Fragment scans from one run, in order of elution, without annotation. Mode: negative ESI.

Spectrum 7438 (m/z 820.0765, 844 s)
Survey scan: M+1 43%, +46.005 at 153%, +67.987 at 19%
820.0804 1.00, 805.6942 0.20, 740.1659 0.15, 704.5918 0.15, 702.7724 0.24, 702.6473 0.26, 419.1135 0.18, 272.6974 0.15, 114.0350 0.17, 60.9474 0.42

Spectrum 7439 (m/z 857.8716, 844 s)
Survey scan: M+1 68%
857.8710 1.00, 703.2904 0.19, 689.6077 0.12, 394.8179 0.09, 297.0763 0.09, 152.9954 0.11, 60.9475 0.25

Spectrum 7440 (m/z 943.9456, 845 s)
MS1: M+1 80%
885.9044 0.46, 411.9907 0.19, 308.1140 0.16, 296.8234 0.18, 245.9288 0.16, 218.1399 1.00, 210.1687 0.18, 201.0413 0.16, 88.9979 0.17

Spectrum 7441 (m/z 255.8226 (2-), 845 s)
219.8455 1.00

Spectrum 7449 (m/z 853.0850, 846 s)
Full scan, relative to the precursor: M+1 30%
853.0844 1.00, 702.1059 0.37, 518.6321 0.16, 440.5177 0.18, 257.8067 0.17, 229.7501 0.15, 213.0158 0.28, 144.1170 0.16, 140.9446 0.19, 60.9459 0.47

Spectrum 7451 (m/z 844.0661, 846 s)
702.2034 0.37, 702.0826 0.50, 320.1255 0.35, 236.0620 0.33, 68.9991 0.32, 60.9454 1.00

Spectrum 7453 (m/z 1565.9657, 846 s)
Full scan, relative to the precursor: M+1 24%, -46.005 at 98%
1510.4441 0.29, 1010.8890 0.31, 711.0144 1.00, 661.1416 0.28, 431.2707 0.29

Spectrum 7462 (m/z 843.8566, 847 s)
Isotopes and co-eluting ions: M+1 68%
843.8544 1.00, 701.8074 0.14, 392.8238 0.09, 301.7030 0.29, 225.8780 0.09, 145.8461 0.09, 139.0279 0.09, 106.9973 0.08, 63.0858 0.08, 60.9426 0.24

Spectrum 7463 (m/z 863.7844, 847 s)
837.5436 0.47, 622.4554 0.52, 438.1630 0.51, 79.9824 0.40, 78.9758 0.44, 77.0968 0.43, 60.9445 1.00

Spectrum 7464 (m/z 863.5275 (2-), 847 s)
405.5992 0.08, 301.7044 0.20, 215.0321 0.38, 215.0059 1.00, 213.0142 0.17, 177.7414 0.09, 92.8998 0.08, 88.6711 0.08, 77.9342 0.08, 72.6819 0.10, 72.6125 0.07, 60.9515 0.11, 60.9485 0.16

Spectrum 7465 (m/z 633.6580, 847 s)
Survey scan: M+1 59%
633.6571 1.00, 446.8786 0.05, 215.0099 0.65, 164.9430 0.04, 127.9376 0.04, 60.9473 0.13

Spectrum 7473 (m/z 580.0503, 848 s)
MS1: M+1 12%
580.0502 1.00, 560.0482 0.01, 559.0360 0.02, 540.0322 0.01, 511.0495 0.01, 491.0435 0.02, 367.0355 0.08, 347.0282 0.01, 313.0266 0.01, 60.9533 0.01

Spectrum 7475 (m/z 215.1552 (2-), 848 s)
218.1162 0.25, 218.0903 0.18, 197.1188 0.11, 195.0065 0.19, 194.9871 0.76, 182.8593 0.96, 175.0008 0.08, 167.0074 0.06, 166.9921 0.39, 164.9954 0.11, 159.0419 0.11, 157.8629 0.38, 156.3183 0.07, 153.1283 0.16, 128.9949 0.11, 127.8695 0.10, 126.8805 0.07, 125.8724 1.00, 116.9947 0.10, 77.3780 0.06, 61.9871 0.10, 60.6246 0.15

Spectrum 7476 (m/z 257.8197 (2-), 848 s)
221.8424 1.00, 219.8454 0.44, 215.5711 0.04

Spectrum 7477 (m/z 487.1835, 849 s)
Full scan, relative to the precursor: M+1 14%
487.1831 0.59, 426.9880 0.08, 259.1067 1.00, 235.1347 0.04, 231.7629 0.05, 181.7911 0.04, 173.0575 0.10, 100.1326 0.04, 87.9734 0.04, 85.0400 0.09, 73.0397 0.68

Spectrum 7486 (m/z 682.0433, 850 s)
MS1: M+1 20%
682.0430 0.47, 650.0490 0.09, 649.3659 0.04, 618.7940 0.04, 453.0337 1.00, 421.3101 0.04, 383.0318 0.06, 239.0108 0.08, 229.0095 0.08, 213.0142 0.34, 143.0106 0.21, 92.9948 0.04, 60.9438 0.09

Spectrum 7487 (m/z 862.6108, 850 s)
565.1046 0.19, 301.6989 0.20, 263.9134 0.17, 218.9660 1.00, 213.0158 0.28, 130.1194 0.19, 96.1354 0.18, 85.8900 0.18, 83.0102 0.19

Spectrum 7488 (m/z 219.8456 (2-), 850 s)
219.8454 1.00, 202.8861 0.01, 201.8794 0.01, 201.8345 0.03, 184.8752 0.01, 174.8412 0.01, 166.8662 0.01, 160.8416 0.06

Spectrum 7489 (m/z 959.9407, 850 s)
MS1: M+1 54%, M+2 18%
941.9262 0.63, 852.2559 0.52, 702.9490 0.50, 702.8209 1.00, 233.9539 0.46, 138.9284 0.46

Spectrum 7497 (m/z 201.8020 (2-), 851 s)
201.8019 0.83, 166.8327 0.31, 164.8357 1.00, 159.8933 0.04

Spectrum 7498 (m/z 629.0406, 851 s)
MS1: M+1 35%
629.0395 1.00, 609.0366 0.02, 521.0244 0.02, 506.2912 0.01, 481.0107 0.02, 438.7571 0.01, 414.0607 0.01, 189.1263 0.02, 60.9501 0.03

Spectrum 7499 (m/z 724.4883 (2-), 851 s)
710.2735 0.03, 417.2383 0.03, 415.2260 0.10, 413.2103 0.04, 282.2527 0.14, 281.2491 1.00, 280.2373 0.12, 279.2335 0.85, 278.2185 0.06, 277.2180 0.36, 253.2151 0.03, 152.9954 0.24

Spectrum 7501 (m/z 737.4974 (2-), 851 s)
701.9321 0.04, 417.2359 0.06, 415.2245 0.14, 413.2117 0.04, 373.4232 0.03, 309.2774 0.04, 308.2665 0.06, 307.2651 0.32, 306.2511 0.06, 305.2493 0.33, 303.2303 0.05, 282.2500 0.13, 281.2489 0.81, 281.2169 0.05, 280.2368 0.19, 279.2334 1.00, 278.2177 0.09, 277.2179 0.36, 255.2330 0.06, 184.5430 0.03, 152.9955 0.42, 142.1105 0.04

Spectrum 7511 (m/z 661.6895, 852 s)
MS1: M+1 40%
661.6882 1.00, 482.2301 0.05, 419.2828 0.04, 401.0515 0.04, 60.9482 0.07

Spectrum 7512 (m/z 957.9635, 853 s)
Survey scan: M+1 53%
957.9533 0.72, 708.8489 1.00, 490.5696 0.32, 459.1010 0.28, 301.7165 0.35, 229.8246 0.29, 206.1224 0.25, 151.0923 0.28

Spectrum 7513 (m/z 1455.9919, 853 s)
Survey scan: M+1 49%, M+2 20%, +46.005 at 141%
1134.0049 0.24, 708.9632 0.86, 589.4800 0.23, 553.0117 0.25, 412.3044 0.23, 412.2408 0.21, 315.0829 0.20, 281.2467 0.63, 279.2325 1.00, 277.2167 0.52, 248.0210 0.21, 152.9955 0.51

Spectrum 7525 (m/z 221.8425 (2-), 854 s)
239.8527 0.01, 221.8425 1.00, 219.8450 0.01, 218.8996 0.01, 204.8832 0.01, 203.8759 0.01, 203.8313 0.02, 202.8869 0.01, 201.8800 0.01, 186.8729 0.01, 184.8759 0.01, 176.8366 0.07, 162.8386 0.08, 141.8674 0.01, 121.0282 0.01, 118.8988 0.01, 99.9249 0.01

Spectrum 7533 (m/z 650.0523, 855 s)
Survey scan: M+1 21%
650.0502 1.00, 630.0467 0.05, 436.0259 0.10, 435.0237 0.11, 387.0233 0.04, 218.1556 0.06, 218.1304 0.11, 213.0144 0.18, 138.0744 0.02, 65.9933 0.02

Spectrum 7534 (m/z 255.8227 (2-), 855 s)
219.8455 1.00

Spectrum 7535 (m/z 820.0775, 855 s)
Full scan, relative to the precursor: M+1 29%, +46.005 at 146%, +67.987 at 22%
820.0806 1.00, 702.2014 0.24, 550.3967 0.13, 537.0520 0.15, 359.2506 0.14, 301.7101 0.24, 282.2513 0.16, 99.8672 0.12, 72.9364 0.12, 63.9440 0.12, 60.9467 0.35

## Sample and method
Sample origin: Danio rerio
Mass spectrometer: Thermo Q Exactive HF-X Orbitrap
Time: 4 weeks
Method: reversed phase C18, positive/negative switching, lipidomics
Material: muscle
Genotype: wild type
Sample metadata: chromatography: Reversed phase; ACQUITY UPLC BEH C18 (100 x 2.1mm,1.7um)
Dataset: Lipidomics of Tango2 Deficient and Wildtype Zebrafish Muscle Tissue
